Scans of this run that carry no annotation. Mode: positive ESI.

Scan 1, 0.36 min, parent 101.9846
(56.9655 999)
(70.0131 121)
(78.9976 15)
(79.0184 531)
(88.0235 244)
(97.0080 24)

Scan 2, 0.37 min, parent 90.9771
(56.9655 999)
(70.0132 30)
(77.0134 23)
(79.0184 118)
(88.0235 66)

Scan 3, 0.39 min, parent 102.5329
(56.9655 999)
(58.9614 11)
(70.0131 101)
(78.9976 12)
(79.0184 416)
(88.0235 186)
(97.0079 22)
(97.0291 13)

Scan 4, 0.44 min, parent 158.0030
(56.9655 17)
(60.9871 21)
(75.9359 12)
(78.9976 222)
(84.9601 161)
(97.0079 679)
(102.9704 29)
(106.9922 595)
(111.9685 27)
(112.0757 10)
(112.1122 15)
(116.9619 12)
(120.0238 16)
(120.9808 11)
(125.0026 999)
(130.0079 29)
(148.0184 38)
(158.0032 23)

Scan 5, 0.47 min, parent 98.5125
(56.9655 999)
(72.9376 36)
(77.9992 31)
(87.0044 265)
(90.9480 20)
(96.0097 27)

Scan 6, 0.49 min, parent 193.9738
(58.0658 275)
(59.0736 15)
(82.9337 18)
(107.0493 191)
(135.0440 999)
(141.9699 19)
(170.9730 26)

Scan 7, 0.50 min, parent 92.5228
(56.9654 23)
(58.9613 16)
(59.9616 26)
(60.9583 999)
(72.0091 12)
(81.0148 171)
(90.0199 125)

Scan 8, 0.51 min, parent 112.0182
(56.9655 129)
(59.9309 14)
(61.0403 49)
(67.0550 14)
(68.0080 80)
(70.0656 12)
(70.9424 154)
(77.0133 206)
(79.9970 12)
(84.0812 48)
(86.0186 73)
(88.0047 87)
(88.9528 62)
(89.0023 999)
(95.0238 13)
(97.0097 32)
(98.0076 733)
(107.0128 37)

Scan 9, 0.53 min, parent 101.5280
(56.9655 999)
(61.0079 12)
(70.0131 149)
(79.0184 534)
(88.0236 189)
(97.0080 23)

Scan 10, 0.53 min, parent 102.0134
(56.9655 999)
(70.0131 135)
(79.0184 492)
(88.0235 244)
(97.0079 19)

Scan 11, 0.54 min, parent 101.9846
(56.9655 999)
(61.0079 12)
(70.0131 134)
(70.0996 14)
(79.0184 521)
(88.0236 247)
(97.0080 19)
(97.0287 15)

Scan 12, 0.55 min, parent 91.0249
(56.9655 999)
(70.0131 29)
(79.0184 130)
(88.0235 68)

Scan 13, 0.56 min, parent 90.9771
(56.9655 999)
(70.0132 42)
(77.0133 12)
(79.0184 163)
(88.0236 62)

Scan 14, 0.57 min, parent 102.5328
(56.9655 999)
(57.0706 20)
(70.0132 108)
(79.0184 409)
(88.0235 185)

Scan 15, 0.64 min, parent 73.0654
(53.0029 27)
(55.0549 141)
(56.0501 26)
(56.0583 34)
(61.3907 23)
(65.3513 25)
(70.1852 173)
(73.0653 999)

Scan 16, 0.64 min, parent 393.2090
(234.9517 677)
(258.9510 999)
(276.9616 286)
(286.9827 77)
(304.9913 163)
(323.8232 49)
(393.2099 808)

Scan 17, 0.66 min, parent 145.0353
(56.9655 617)
(60.9871 34)
(62.9298 13)
(78.9975 64)
(80.9930 12)
(84.9602 135)
(97.0079 135)
(98.9756 17)
(99.0036 17)
(102.9705 21)
(104.0089 38)
(116.9858 27)
(116.9972 27)
(121.9665 37)
(122.0193 999)
(134.9962 23)
(135.0074 17)
(145.0354 36)

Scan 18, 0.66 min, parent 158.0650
(56.9655 134)
(60.0451 16)
(61.0291 33)
(71.9524 18)
(84.9601 18)
(97.0079 27)
(98.9756 988)
(106.9921 24)
(112.0464 11)
(116.9860 999)
(125.0024 35)
(134.9964 702)
(140.0017 49)
(153.0069 58)

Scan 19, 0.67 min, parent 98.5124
(56.9655 999)
(70.0657 16)
(71.9525 32)
(72.9376 45)
(77.9991 32)
(87.0044 254)
(90.9480 29)
(96.0096 26)

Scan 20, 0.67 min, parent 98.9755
(56.9655 999)
(57.0456 11)
(57.9355 18)
(60.0451 17)
(70.9798 30)
(71.0497 37)
(71.9524 117)
(72.9376 95)
(77.9993 67)
(79.0548 13)
(81.0451 19)
(81.0706 11)
(87.0045 484)
(88.0046 227)
(90.9481 69)
(96.0097 48)
(97.0100 82)
(98.9757 393)

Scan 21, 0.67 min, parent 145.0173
(56.9655 638)
(60.9871 33)
(62.9297 15)
(78.9976 54)
(84.9601 114)
(97.0079 133)
(98.9758 25)
(99.0035 16)
(102.9705 22)
(104.0089 37)
(116.9862 23)
(116.9973 19)
(121.0168 10)
(121.9662 42)
(122.0193 999)
(134.9965 21)
(135.0076 23)
(140.0296 11)

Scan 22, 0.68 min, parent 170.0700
(56.9655 135)
(61.0291 90)
(84.9601 218)
(89.0600 33)
(93.0577 31)
(98.9756 999)
(99.9791 30)
(102.9705 40)
(116.9860 829)
(117.9893 28)
(119.0190 69)
(126.0439 33)
(128.9508 32)
(134.9964 510)
(140.0018 74)
(153.0070 29)
(158.0124 97)
(163.0275 27)

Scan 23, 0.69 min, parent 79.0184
(56.9655 999)
(58.5053 48)
(58.6126 12)
(61.0291 315)
(63.9985 45)
(67.5104 187)
(67.6928 10)
(71.5066 22)
(76.5158 88)
(79.0182 43)
(79.0222 71)

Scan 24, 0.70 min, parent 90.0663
(56.9655 108)
(61.0291 984)
(62.0324 999)
(79.0183 10)
(88.0233 13)

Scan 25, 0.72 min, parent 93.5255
(56.9655 43)
(62.0244 65)
(71.0297 999)
(80.0349 195)
(82.0141 12)
(91.0546 16)

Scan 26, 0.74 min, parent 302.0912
(55.9352 17)
(71.0583 30)
(84.9601 999)
(98.9756 16)
(102.9704 160)
(116.9864 13)
(120.9810 21)
(173.0122 89)
(183.9122 20)
(186.9351 14)
(191.0227 493)
(209.0335 52)
(213.9235 15)
(255.9336 19)
(278.8980 29)
(296.9088 15)

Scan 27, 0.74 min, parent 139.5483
(56.9655 210)
(71.9523 19)
(74.0970 128)
(98.9756 999)
(116.9860 753)
(134.9964 339)

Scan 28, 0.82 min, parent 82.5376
(55.0550 21)
(56.0502 27)
(56.9655 266)
(58.9614 21)
(62.0244 81)
(68.0119 12)
(71.0297 999)
(80.0349 259)

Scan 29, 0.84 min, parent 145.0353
(56.9655 539)
(60.9871 31)
(62.9298 11)
(78.9975 68)
(84.9601 127)
(97.0080 140)
(98.9759 21)
(98.9866 17)
(99.0037 14)
(102.9706 26)
(104.0090 30)
(116.9862 19)
(116.9973 18)
(121.9661 32)
(122.0194 999)
(134.9965 15)
(135.0076 19)
(145.0351 45)

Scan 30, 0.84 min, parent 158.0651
(56.9655 119)
(61.0291 16)
(71.9524 16)
(78.9976 10)
(84.9602 17)
(97.0080 28)
(98.9756 999)
(106.9922 28)
(116.9860 985)
(125.0026 46)
(134.9964 678)
(140.0018 44)
(153.0070 47)

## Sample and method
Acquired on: Q Exactive Plus
Run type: blank
Method: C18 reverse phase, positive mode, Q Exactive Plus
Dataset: Universtiy of Oklahoma USA soils 2019
MassIVE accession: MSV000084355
